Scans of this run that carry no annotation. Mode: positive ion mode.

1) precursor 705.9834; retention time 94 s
644.010; 100,
705.977; 98,
645.017; 28,
602.014; 23,
619.982; 11,
533.753; 9,
561.988; 9,
643.952; 9,
453.921; 9,
515.961; 9,
644.944; 8,
199.200; 8,
531.939; 8,
644.193; 8,
666.903; 7,
331.959; 7,
541.997; 7,
254.929; 7

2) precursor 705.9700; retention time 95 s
644.009; 100,
705.976; 42,
645.020; 11,
552.809; 9,
602.022; 9,
245.029; 7,
561.979; 6,
167.009; 6,
359.921; 5,
648.121; 5,
228.975; 5,
703.967; 5,
562.019; 5,
582.009; 5,
308.942; 4,
603.037; 4,
290.922; 4,
657.974; 4

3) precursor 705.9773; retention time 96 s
644.007; 100,
705.984; 50,
645.014; 20,
685.992; 10,
602.064; 10,
602.773; 9,
643.844; 9,
375.443; 7,
645.822; 6,
646.013; 6,
366.963; 6,
415.969; 6,
582.064; 6,
347.902; 5,
332.945; 5,
518.005; 5,
665.715; 5,
84.078; 5

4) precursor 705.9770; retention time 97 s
644.010; 100,
705.978; 25,
645.023; 14,
602.026; 10,
593.965; 7,
295.008; 5,
394.004; 5,
646.006; 5,
685.985; 5,
478.016; 5,
616.276; 4,
304.789; 4,
518.011; 4,
213.925; 4,
331.982; 4,
645.656; 4

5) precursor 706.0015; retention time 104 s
644.008; 100,
602.023; 27,
645.009; 18,
582.016; 15,
353.955; 14,
646.009; 13,
330.954; 12,
186.835; 11,
681.798; 11,
641.520; 10,
509.031; 10,
528.072; 10,
474.695; 9,
621.971; 8,
685.643; 8,
188.922; 8,
340.900; 8,
373.980; 8

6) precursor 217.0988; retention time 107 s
194.944; 100,
175.937; 64,
215.092; 60,
86.975; 51,
150.985; 51,
173.073; 47,
192.952; 43,
125.983; 38

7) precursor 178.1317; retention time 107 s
119.050; 100,
155.976; 29,
91.055; 27,
143.964; 27,
121.072; 24,
136.929; 19,
158.962; 19,
84.958; 18,
166.990; 18,
113.999; 16,
152.965; 16,
128.951; 15

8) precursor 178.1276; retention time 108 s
178.124; 100,
119.050; 46,
153.955; 8,
91.054; 7,
159.072; 6,
151.058; 6,
102.967; 6,
128.952; 6,
134.970; 5

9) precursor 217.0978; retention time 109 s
194.945; 100,
176.936; 81,
84.959; 72,
106.087; 64,
198.971; 64,
195.007; 53,
211.009; 50,
136.084; 47

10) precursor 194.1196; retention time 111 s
194.117; 100,
135.040; 27,
133.089; 16,
169.961; 10,
172.949; 8,
153.006; 8,
136.949; 7,
189.000; 7,
147.048; 7,
166.023; 6,
82.932; 6,
134.835; 5

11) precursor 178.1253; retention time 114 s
178.123; 100,
119.050; 35,
158.955; 7,
120.052; 5,
97.992; 3,
91.051; 3,
128.941; 2,
129.936; 2,
117.935; 2

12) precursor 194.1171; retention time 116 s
194.115; 100,
89.059; 15,
135.047; 9,
133.092; 8,
148.985; 7,
172.032; 6,
129.007; 5,
174.935; 5,
98.985; 5,
131.002; 4,
175.100; 4,
164.947; 4,
170.949; 4,
136.045; 3,
142.978; 3

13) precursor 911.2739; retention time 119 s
911.273; 100,
584.072; 34,
550.940; 26,
227.048; 26,
589.368; 25,
283.251; 24,
425.120; 23,
532.891; 23,
322.046; 22,
582.629; 22,
309.055; 22,
688.670; 22,
775.993; 22,
456.144; 21,
279.044; 19,
724.907; 19,
568.794; 18,
615.144; 18

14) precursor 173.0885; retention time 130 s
143.980; 100,
125.055; 67,
142.968; 61,
146.992; 51,
149.944; 51,
150.009; 51,
136.904; 47,
144.961; 47,
150.901; 47,
125.983; 45,
92.895; 43,
154.001; 41,
133.899; 37,
84.960; 35,
124.987; 35,
134.162; 35,
153.958; 33

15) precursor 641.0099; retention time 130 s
641.000; 100,
602.010; 73,
174.882; 42,
405.087; 36,
522.013; 36,
406.266; 35,
279.858; 33,
269.101; 29,
363.819; 28,
403.734; 28,
582.006; 28,
538.797; 26,
493.466; 25,
635.805; 25,
162.964; 24,
390.903; 24,
399.245; 24,
577.967; 24

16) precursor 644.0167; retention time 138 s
644.013; 100,
641.000; 21,
602.029; 9,
622.017; 6,
513.356; 4,
415.195; 4,
462.769; 4,
495.135; 4,
641.995; 4,
149.946; 3,
386.332; 3,
563.083; 3,
517.995; 3,
580.979; 3,
604.906; 3,
621.008; 3,
517.427; 3,
334.900; 3

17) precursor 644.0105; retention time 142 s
644.010; 100,
641.008; 18,
641.500; 12,
602.033; 9,
274.940; 5,
466.878; 5,
430.951; 4,
212.921; 4,
390.881; 4,
491.882; 4,
513.824; 4,
499.746; 4,
232.934; 4,
311.944; 4,
641.995; 4,
446.368; 3,
597.083; 3,
633.527; 3

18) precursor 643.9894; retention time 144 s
641.001; 100,
602.036; 83,
186.118; 43,
539.044; 43,
641.491; 43,
563.294; 42,
564.403; 41,
600.377; 41,
131.976; 39,
542.763; 36,
287.945; 33,
210.923; 31,
479.982; 31,
556.169; 30,
588.907; 29,
546.484; 28,
591.596; 28,
254.930; 24

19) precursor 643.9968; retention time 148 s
641.012; 100,
602.024; 88,
641.996; 28,
250.948; 18,
555.896; 18,
622.189; 17,
603.030; 16,
562.996; 15,
479.815; 15,
641.188; 15,
135.000; 14,
554.515; 14,
395.966; 13,
441.111; 13,
571.411; 13,
313.119; 13,
568.888; 13,
309.943; 12

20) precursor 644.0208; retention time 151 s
641.507; 100,
602.014; 75,
582.016; 73,
320.953; 68,
248.925; 65,
641.016; 59,
582.274; 46,
601.980; 46,
549.402; 41,
211.973; 40,
398.933; 36,
161.128; 35,
231.032; 35,
533.253; 33,
421.716; 32,
601.270; 32,
603.034; 32,
641.197; 30

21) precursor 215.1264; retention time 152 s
215.123; 100,
174.102; 9,
129.092; 8,
159.078; 7,
172.962; 6,
193.947; 6,
137.094; 6,
152.892; 5,
173.073; 5

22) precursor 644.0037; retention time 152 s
644.013; 100,
640.999; 24,
602.017; 17,
641.509; 17,
156.964; 7,
140.075; 7,
456.956; 6,
542.026; 6,
604.917; 6,
551.129; 6,
212.019; 6,
266.926; 6,
520.001; 6,
159.007; 5,
291.940; 5,
498.899; 5,
498.951; 5,
619.943; 5

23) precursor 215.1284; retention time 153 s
215.128; 100,
173.171; 8,
172.918; 8,
167.036; 7,
175.898; 7,
172.976; 6,
192.022; 5

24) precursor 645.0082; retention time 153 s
641.504; 100,
645.009; 58,
183.961; 57,
414.980; 52,
228.916; 50,
642.008; 47,
386.806; 45,
498.085; 45,
325.123; 42,
432.772; 38,
518.959; 38,
581.993; 38,
641.253; 35,
546.012; 32,
289.061; 30,
174.924; 28,
234.986; 28,
529.196; 27

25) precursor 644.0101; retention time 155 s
644.011; 100,
641.004; 22,
602.018; 16,
641.502; 14,
208.921; 7,
589.004; 6,
192.891; 6,
540.006; 5,
540.094; 5,
314.834; 5,
563.403; 5,
452.967; 4,
531.951; 4,
549.870; 4,
641.112; 4,
640.437; 4,
563.293; 4,
572.267; 4

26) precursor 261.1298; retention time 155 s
261.132; 100,
250.011; 14,
229.865; 11,
233.053; 10,
146.969; 10,
200.128; 9,
201.865; 8,
255.920; 8,
200.930; 8,
166.944; 7,
81.071; 6,
234.048; 6,
163.009; 6,
218.938; 6,
232.279; 6,
257.029; 5

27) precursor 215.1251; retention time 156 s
215.126; 100,
172.058; 11,
155.969; 11,
111.046; 10,
204.930; 10,
84.958; 9,
198.018; 8,
197.112; 8,
204.888; 7,
170.144; 7,
149.939; 6,
174.208; 6,
143.056; 6,
152.967; 6,
142.910; 5

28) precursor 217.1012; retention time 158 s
194.943; 100,
154.942; 57,
175.970; 57,
174.969; 55,
212.954; 41,
188.974; 40,
92.898; 38,
176.930; 36,
157.031; 34,
206.059; 29

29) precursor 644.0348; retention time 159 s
640.998; 100,
602.022; 42,
641.498; 29,
603.010; 18,
373.963; 17,
208.926; 17,
562.012; 16,
272.952; 16,
532.891; 15,
268.946; 14,
347.678; 14,
427.990; 14,
519.007; 14,
556.962; 13,
612.489; 13,
398.907; 12,
536.832; 11,
379.843; 11

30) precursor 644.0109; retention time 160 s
644.007; 100,
640.994; 12,
582.015; 10,
642.016; 6,
641.529; 6,
602.022; 6,
221.011; 5,
569.212; 5,
623.043; 5,
486.091; 5,
518.019; 5,
166.036; 5,
189.964; 5,
528.941; 5,
362.321; 5,
437.914; 5,
509.045; 5,
395.829; 5

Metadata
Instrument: maXis
Study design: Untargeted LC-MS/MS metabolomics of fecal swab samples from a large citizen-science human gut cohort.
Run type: blank
Dataset: AmericanGut3K dataset
Repository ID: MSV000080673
